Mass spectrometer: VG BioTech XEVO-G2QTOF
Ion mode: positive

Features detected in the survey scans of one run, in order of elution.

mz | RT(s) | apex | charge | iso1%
816.502 | 713 | 2.1e2 | - | -
354.404 | 713 | 1.9e2 | - | -
112.089 | 713 | 1.8e2 | - | -
565.165 | 713 | 1.6e2 | - | -
70.065 | 713 | 1.2e2 | - | -
353.205 | 714 | 2.9e2 | - | -
234.968 | 714 | 2.8e2 | - | -
141.956 | 714 | 2.8e2 | - | -
233.081 | 714 | 2.2e2 | - | -
191.964 | 714 | 1.1e2 | - | -
747.412 | 715 | 3.3e2 | - | -
140.108 | 715 | 1.9e2 | - | -
112.017 | 715 | 1.5e2 | - | -
207.156 | 715 | 1.3e2 | - | -
129.068 | 715 | 1.3e2 | - | -
226.173 | 715 | 1.2e2 | - | -
289.142 | 715 | 4.0e2 | - | -
202.182 | 715 | 2.4e2 | - | -
548.332 | 715 | 2.1e2 | - | -
526.324 | 716 | 3.0e2 | 2 | 76
184.988 | 716 | 1.8e2 | - | -
234.955 | 716 | 1.5e2 | - | -
122.927 | 716 | 1.2e2 | - | -
925.628 | 717 | 4.2e2 | 1 | 51
130.163 | 717 | 2.3e2 | - | -
425.157 | 717 | 1.6e2 | - | -
482.293 | 717 | 1.2e2 | - | -
793.522 | 717 | 2.5e2 | - | -
429.234 | 717 | 1.6e2 | - | -
526.317 | 717 | 1.6e2 | - | -
505.313 | 717 | 1.2e2 | - | -
124.087 | 718 | 4.2e2 | - | -
881.587 | 718 | 3.2e2 | - | -
882.609 | 718 | 2.8e2 | - | -
254.156 | 718 | 2.7e2 | - | -
234.963 | 718 | 2.5e2 | - | -
969.647 | 718 | 1.6e2 | - | -
837.575 | 719 | 4.5e2 | - | -
158.122 | 719 | 2.4e2 | - | -
565.157 | 719 | 2.1e2 | - | -
365.179 | 719 | 2.0e2 | - | -
750.536 | 719 | 2.0e2 | - | -
236.145 | 719 | 1.7e2 | - | -
504.292 | 719 | 1.5e2 | - | -
235.175 | 719 | 1.4e2 | - | -
751.528 | 719 | 1.2e2 | - | -
136.023 | 719 | 1.1e2 | - | -
926.601 | 719 | 1.1e2 | - | -
231.099 | 720 | 2.8e2 | - | -
102.122 | 720 | 1.9e2 | - | -
363.154 | 720 | 1.6e2 | - | -
226.180 | 720 | 1.6e2 | - | -
143.118 | 720 | 1.2e2 | - | -
381.162 | 720 | 1.2e2 | - | -
130.158 | 721 | 3.2e2 | - | -
882.593 | 721 | 2.6e2 | - | -
129.063 | 721 | 1.4e2 | - | -
617.428 | 722 | 2.1e2 | - | -
706.492 | 722 | 1.7e2 | 1 | 58
526.817 | 722 | 1.5e2 | - | -
728.589 | 722 | 1.4e2 | - | -
413.164 | 722 | 1.2e2 | - | -
335.193 | 722 | 2.9e2 | - | -
236.964 | 722 | 2.7e2 | - | -
89.504 | 722 | 2.6e2 | - | -
662.476 | 722 | 2.1e2 | - | -
529.384 | 722 | 2.1e2 | - | -
749.541 | 722 | 1.6e2 | - | -
191.960 | 722 | 1.5e2 | - | -
146.984 | 723 | 1.9e2 | - | -
573.396 | 723 | 1.6e2 | - | -
640.536 | 723 | 1.6e2 | - | -
749.512 | 723 | 4.6e2 | 1 | 25
617.443 | 723 | 2.8e2 | 1 | 46
202.178 | 723 | 2.7e2 | - | -
235.137 | 723 | 2.0e2 | - | -
839.572 | 723 | 1.4e2 | - | -
882.575 | 723 | 1.3e2 | - | -
565.146 | 724 | 3.3e2 | - | -
187.126 | 724 | 2.0e2 | - | -
146.976 | 724 | 1.5e2 | - | -
141.958 | 724 | 4.1e2 | - | -
485.358 | 724 | 2.5e2 | - | -
349.167 | 724 | 2.3e2 | - | -
236.957 | 724 | 1.7e2 | - | -
198.151 | 724 | 1.5e2 | - | -
337.216 | 724 | 1.3e2 | - | -
573.416 | 725 | 2.9e2 | - | -
441.340 | 725 | 1.3e2 | - | -
381.165 | 725 | 1.3e2 | - | -
170.090 | 725 | 1.2e2 | - | -
422.304 | 725 | 1.1e2 | - | -
251.182 | 726 | 1.8e2 | - | -
399.193 | 726 | 1.4e2 | - | -
365.171 | 728 | 2.8e2 | - | -
130.160 | 728 | 2.6e2 | - | -
121.063 | 728 | 1.5e2 | - | -
129.067 | 728 | 1.4e2 | - | -
566.152 | 728 | 1.2e2 | - | -
112.090 | 728 | 1.2e2 | - | -
207.156 | 729 | 1.9e2 | - | -
428.998 | 729 | 1.9e2 | - | -
129.111 | 729 | 1.8e2 | - | -
102.073 | 729 | 1.6e2 | - | -
281.297 | 729 | 1.5e2 | - | -
335.197 | 730 | 3.1e2 | - | -
129.109 | 730 | 1.9e2 | - | -
88.075 | 730 | 1.9e2 | - | -
472.436 | 730 | 1.2e2 | - | -
289.144 | 730 | 3.3e2 | - | -
353.212 | 730 | 1.4e2 | - | -
202.185 | 730 | 1.3e2 | - | -
136.023 | 731 | 1.7e2 | - | -
89.508 | 732 | 1.7e2 | - | -
200.165 | 733 | 2.6e2 | - | -
142.095 | 733 | 1.4e2 | - | -
100.077 | 733 | 1.4e2 | - | -
182.189 | 733 | 1.3e2 | - | -
815.524 | 733 | 1.2e2 | - | -
816.504 | 733 | 1.2e2 | - | -
349.186 | 733 | 2.5e2 | - | -
349.174 | 734 | 3.7e2 | - | -
234.961 | 734 | 3.1e2 | - | -
353.208 | 734 | 2.2e2 | - | -
170.098 | 734 | 1.7e2 | - | -
183.988 | 734 | 1.5e2 | - | -
236.138 | 734 | 1.9e2 | - | -
365.159 | 734 | 1.1e2 | - | -
431.015 | 734 | 1.1e2 | - | -
254.152 | 736 | 3.5e2 | - | -
235.178 | 736 | 2.0e2 | - | -
202.173 | 736 | 1.4e2 | - | -
114.090 | 736 | 1.3e2 | - | -
233.076 | 737 | 2.3e2 | - | -
102.089 | 737 | 1.8e2 | - | -
367.177 | 737 | 1.8e2 | - | -
198.147 | 737 | 1.8e2 | - | -
189.959 | 737 | 1.1e2 | - | -
143.123 | 738 | 4.5e2 | - | -
231.095 | 738 | 1.4e2 | - | -
279.095 | 738 | 1.4e2 | - | -
124.085 | 739 | 3.6e2 | - | -
335.194 | 739 | 2.6e2 | - | -
381.168 | 739 | 1.9e2 | - | -
207.163 | 739 | 1.6e2 | - | -
140.106 | 739 | 2.0e2 | - | -
354.402 | 739 | 1.7e2 | - | -
110.522 | 739 | 1.5e2 | - | -
191.959 | 739 | 1.3e2 | - | -
187.128 | 740 | 1.8e2 | - | -
111.092 | 741 | 1.8e2 | - | -
100.078 | 741 | 1.9e2 | - | -
129.066 | 741 | 1.4e2 | - | -
70.066 | 741 | 1.4e2 | - | -
351.190 | 742 | 3.0e2 | - | -
353.205 | 742 | 2.7e2 | - | -
146.977 | 742 | 2.3e2 | - | -
100.075 | 742 | 2.2e2 | - | -
236.148 | 742 | 1.9e2 | - | -
136.023 | 742 | 1.6e2 | - | -
142.100 | 745 | 1.1e2 | - | -
89.505 | 745 | 2.3e2 | - | -
365.179 | 745 | 2.0e2 | - | -
379.150 | 746 | 1.5e2 | - | -
284.325 | 746 | 1.1e2 | - | -
170.094 | 747 | 2.3e2 | - | -
233.078 | 747 | 1.7e2 | - | -
138.996 | 747 | 1.5e2 | - | -
559.095 | 747 | 3.6e2 | - | -
111.020 | 747 | 2.6e2 | - | -
537.157 | 747 | 1.1e2 | - | -
200.168 | 748 | 2.1e2 | - | -
235.183 | 748 | 1.1e2 | - | -
536.164 | 749 | 3.7e2 | - | -
171.149 | 749 | 3.4e2 | - | -
569.359 | 749 | 2.5e2 | - | -
184.137 | 750 | 2.8e2 | - | -
89.502 | 750 | 2.0e2 | - | -
236.963 | 751 | 3.1e2 | - | -
363.157 | 751 | 2.2e2 | - | -
354.415 | 751 | 1.8e2 | - | -
184.981 | 751 | 1.4e2 | - | -
130.121 | 751 | 1.4e2 | - | -
465.330 | 751 | 1.2e2 | - | -
565.135 | 753 | 1.4e2 | - | -
351.193 | 753 | 2.9e2 | - | -
110.521 | 753 | 1.9e2 | - | -
187.126 | 753 | 1.7e2 | - | -
183.987 | 754 | 2.4e2 | - | -
235.178 | 754 | 1.9e2 | - | -
254.156 | 754 | 2.8e2 | - | -
353.207 | 754 | 1.8e2 | - | -
189.959 | 754 | 1.4e2 | - | -
200.165 | 755 | 3.6e2 | 1 | 16
130.158 | 756 | 4.2e2 | - | -
113.109 | 756 | 1.2e2 | - | -
225.168 | 756 | 3.2e2 | - | -
240.164 | 756 | 2.6e2 | - | -
236.144 | 756 | 1.9e2 | - | -
226.179 | 756 | 1.9e2 | - | -
231.095 | 756 | 1.4e2 | - | -
100.074 | 756 | 1.3e2 | - | -
428.989 | 757 | 1.4e2 | - | -
363.148 | 758 | 2.0e2 | - | -
337.209 | 758 | 1.1e2 | - | -
202.180 | 758 | 2.9e2 | - | -
170.095 | 758 | 2.4e2 | - | -
112.085 | 758 | 2.2e2 | - | -
236.965 | 760 | 2.6e2 | - | -
335.200 | 760 | 2.4e2 | - | -
138.996 | 760 | 1.3e2 | - | -
182.192 | 761 | 1.3e2 | - | -
158.117 | 762 | 3.9e2 | - | -
565.150 | 762 | 3.5e2 | - | -
335.195 | 762 | 3.1e2 | - | -
102.072 | 762 | 1.3e2 | - | -
111.092 | 763 | 2.8e2 | - | -
234.961 | 764 | 4.1e2 | - | -
349.175 | 764 | 3.0e2 | - | -
429.234 | 764 | 1.1e2 | - | -
236.959 | 765 | 2.3e2 | - | -
233.074 | 765 | 1.6e2 | - | -
207.157 | 765 | 1.5e2 | - | -
353.204 | 765 | 1.6e2 | - | -
251.188 | 765 | 1.6e2 | - | -
338.342 | 765 | 1.2e2 | - | -
113.102 | 767 | 4.4e2 | - | -
116.069 | 767 | 2.2e2 | - | -
268.943 | 767 | 1.5e2 | - | -
181.986 | 769 | 4.7e2 | - | -
174.956 | 769 | 3.8e2 | - | -
109.522 | 769 | 3.2e2 | - | -
91.009 | 769 | 1.9e2 | - | -
180.005 | 770 | 1.7e2 | - | -
89.008 | 770 | 1.6e2 | - | -
242.985 | 770 | 1.5e2 | - | -
161.980 | 770 | 1.3e2 | - | -
354.093 | 771 | 1.5e2 | - | -
154.967 | 771 | 4.2e2 | - | -
158.002 | 771 | 2.9e2 | - | -
108.962 | 771 | 1.3e2 | - | -
313.912 | 772 | 1.7e2 | - | -
183.969 | 772 | 1.4e2 | - | -
156.988 | 772 | 4.1e2 | - | -
137.964 | 772 | 2.4e2 | - | -
188.982 | 772 | 2.1e2 | - | -
181.987 | 772 | 1.6e2 | - | -
130.009 | 772 | 1.4e2 | - | -
166.956 | 772 | 1.3e2 | - | -
186.956 | 773 | 2.8e2 | - | -
125.963 | 773 | 2.0e2 | - | -
151.979 | 773 | 1.7e2 | - | -
171.995 | 773 | 1.4e2 | - | -
286.908 | 773 | 1.1e2 | - | -
140.952 | 773 | 2.9e2 | - | -
156.999 | 773 | 1.7e2 | - | -
193.999 | 773 | 1.2e2 | - | -
176.951 | 774 | 3.5e2 | - | -
166.953 | 774 | 1.3e2 | - | -
169.974 | 774 | 3.4e2 | - | -
280.910 | 774 | 1.8e2 | - | -
190.956 | 774 | 1.5e2 | - | -
256.916 | 775 | 4.6e2 | - | -
258.888 | 775 | 1.6e2 | - | -
239.885 | 775 | 1.2e2 | - | -
283.911 | 775 | 1.1e2 | - | -
160.983 | 775 | 3.2e2 | 2 | 33
249.913 | 775 | 3.0e2 | - | -
199.976 | 775 | 2.6e2 | - | -
353.832 | 775 | 1.7e2 | - | -
354.852 | 775 | 1.7e2 | - | -
224.988 | 775 | 1.3e2 | - | -
284.913 | 775 | 4.5e2 | - | -
341.806 | 775 | 2.6e2 | - | -
353.838 | 775 | 2.5e2 | - | -
201.976 | 775 | 1.9e2 | - | -
166.984 | 775 | 1.5e2 | - | -
143.039 | 775 | 1.4e2 | - | -
213.891 | 775 | 1.4e2 | - | -
223.982 | 775 | 1.3e2 | - | -
238.940 | 775 | 1.2e2 | - | -
147.931 | 775 | 1.5e2 | - | -
249.907 | 775 | 1.3e2 | - | -
146.978 | 775 | 1.3e2 | - | -
159.986 | 777 | 1.6e2 | - | -
188.957 | 777 | 1.4e2 | - | -
126.970 | 778 | 4.1e2 | - | -
274.859 | 778 | 1.2e2 | - | -
139.989 | 778 | 3.1e2 | - | -
156.991 | 778 | 2.0e2 | - | -
90.007 | 778 | 1.6e2 | - | -
91.502 | 778 | 1.4e2 | - | -
242.885 | 778 | 1.3e2 | - | -
139.985 | 779 | 2.1e2 | - | -
280.910 | 779 | 1.7e2 | - | -
155.990 | 779 | 1.3e2 | - | -
274.852 | 779 | 1.2e2 | - | -
98.512 | 779 | 3.7e2 | - | -
239.887 | 779 | 1.5e2 | - | -
180.994 | 780 | 1.3e2 | - | -
234.957 | 780 | 1.2e2 | - | -
140.951 | 781 | 1.9e2 | - | -
115.966 | 781 | 1.5e2 | - | -
149.929 | 781 | 1.1e2 | - | -
109.022 | 781 | 3.1e2 | - | -
159.962 | 781 | 2.5e2 | - | -
142.991 | 781 | 1.2e2 | - | -
169.966 | 782 | 3.6e2 | - | -
147.969 | 782 | 2.3e2 | - | -
111.987 | 783 | 1.5e2 | - | -
200.995 | 783 | 1.2e2 | - | -
202.949 | 784 | 4.3e2 | - | -
154.967 | 784 | 3.6e2 | - | -
186.980 | 786 | 3.9e2 | - | -
111.983 | 786 | 2.2e2 | - | -
128.971 | 786 | 1.6e2 | - | -
219.928 | 786 | 1.2e2 | - | -
139.962 | 786 | 2.9e2 | - | -
187.959 | 786 | 2.0e2 | - | -
114.973 | 786 | 1.9e2 | - | -
258.885 | 787 | 2.4e2 | - | -
180.989 | 787 | 2.4e2 | - | -
193.927 | 787 | 1.9e2 | - | -
125.964 | 787 | 1.7e2 | - | -
182.962 | 788 | 3.9e2 | - | -
193.932 | 788 | 1.8e2 | - | -
90.009 | 788 | 1.6e2 | - | -
234.944 | 788 | 1.3e2 | - | -
195.988 | 789 | 2.3e2 | - | -
234.949 | 789 | 1.7e2 | - | -
185.987 | 789 | 1.5e2 | - | -
155.968 | 789 | 1.8e2 | - | -
131.970 | 790 | 1.7e2 | - | -
140.993 | 790 | 1.3e2 | - | -
138.481 | 791 | 1.4e2 | - | -
184.963 | 791 | 1.2e2 | - | -
200.994 | 791 | 1.2e2 | - | -
172.960 | 791 | 1.1e2 | - | -
202.951 | 791 | 2.5e2 | - | -
303.886 | 791 | 1.9e2 | - | -
170.466 | 793 | 1.2e2 | - | -
156.964 | 794 | 4.4e2 | - | -
135.943 | 794 | 1.4e2 | - | -
110.523 | 794 | 1.8e2 | - | -
202.947 | 795 | 1.8e2 | - | -
141.983 | 795 | 1.6e2 | - | -
199.990 | 796 | 3.5e2 | - | -
180.988 | 796 | 1.5e2 | - | -
156.967 | 796 | 3.9e2 | 1 | 9
111.981 | 796 | 1.6e2 | - | -
139.961 | 797 | 3.7e2 | - | -
129.955 | 797 | 1.9e2 | - | -
97.971 | 798 | 2.1e2 | - | -
131.965 | 798 | 2.0e2 | - | -
145.931 | 798 | 2.0e2 | - | -
202.955 | 798 | 1.3e2 | - | -
172.956 | 798 | 1.2e2 | - | -
258.886 | 798 | 2.7e2 | - | -
276.896 | 798 | 1.1e2 | - | -
139.986 | 799 | 1.2e2 | - | -
117.937 | 799 | 1.1e2 | - | -
142.960 | 799 | 4.1e2 | - | -
96.960 | 799 | 3.5e2 | - | -
140.994 | 799 | 1.8e2 | - | -
275.892 | 801 | 1.9e2 | - | -
160.960 | 801 | 1.5e2 | - | -
158.007 | 803 | 1.9e2 | - | -
114.970 | 803 | 1.8e2 | - | -
128.971 | 803 | 2.6e2 | - | -
161.970 | 803 | 1.8e2 | - | -
180.989 | 803 | 1.3e2 | - | -
97.968 | 804 | 4.6e2 | - | -
183.988 | 804 | 1.7e2 | - | -
131.968 | 804 | 1.7e2 | - | -
238.929 | 804 | 1.2e2 | - | -
156.964 | 805 | 2.9e2 | - | -
241.889 | 805 | 1.9e2 | - | -
184.959 | 805 | 1.9e2 | - | -
117.939 | 805 | 1.3e2 | - | -
131.928 | 805 | 1.1e2 | - | -
163.939 | 806 | 4.2e2 | - | -
199.986 | 806 | 1.9e2 | - | -
89.510 | 806 | 1.2e2 | - | -
158.005 | 807 | 1.3e2 | - | -
171.992 | 807 | 4.0e2 | - | -
184.988 | 807 | 3.5e2 | - | -
145.955 | 807 | 1.8e2 | - | -
126.955 | 807 | 1.2e2 | - | -
303.887 | 808 | 1.4e2 | - | -
139.960 | 809 | 3.8e2 | - | -
96.958 | 809 | 2.1e2 | - | -
169.963 | 809 | 1.6e2 | - | -
110.017 | 809 | 1.5e2 | - | -
169.981 | 809 | 1.5e2 | - | -
169.972 | 809 | 1.5e2 | - | -
131.967 | 809 | 1.4e2 | - | -
107.949 | 810 | 2.8e2 | - | -
263.866 | 810 | 1.6e2 | 1 | 24
112.954 | 810 | 1.2e2 | - | -
172.977 | 810 | 1.1e2 | - | -
